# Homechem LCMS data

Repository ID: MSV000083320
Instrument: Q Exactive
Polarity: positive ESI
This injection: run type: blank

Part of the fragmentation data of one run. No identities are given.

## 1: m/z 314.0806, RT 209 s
peaks <- data.frame(masses = c(92.050, 93.053, 108.045, 109.048, 156.077, 157.014, 157.081, 158.007, 159.011, 220.019, 231.083, 246.106, 271.016, 314.081),
  heights = c(93, 91, 237, 212, 368, 69, 423, 407, 246, 63, 47, 197, 50, 999))

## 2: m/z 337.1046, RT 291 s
peaks <- data.frame(masses = c(116.959, 337.105),
  heights = c(56, 999))

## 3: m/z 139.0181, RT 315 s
peaks <- data.frame(masses = c(90.948, 97.065, 97.991, 111.044, 111.081, 113.964, 116.002, 121.039, 131.974, 134.013),
  heights = c(108, 117, 999, 69, 48, 954, 548, 170, 296, 131))

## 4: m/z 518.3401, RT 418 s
peaks <- data.frame(masses = c(158.063, 263.047, 319.109, 375.172, 431.234, 460.565, 485.345, 487.299, 518.341),
  heights = c(43, 165, 534, 999, 391, 52, 52, 270, 124))

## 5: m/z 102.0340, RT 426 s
peaks <- data.frame(masses = c(79.018, 88.023),
  heights = c(999, 447))

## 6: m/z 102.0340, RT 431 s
peaks <- data.frame(masses = c(78.872, 79.018, 88.023),
  heights = c(60, 999, 281))

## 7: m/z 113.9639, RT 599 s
peaks <- data.frame(masses = c(90.948, 108.958, 113.964),
  heights = c(999, 188, 411))
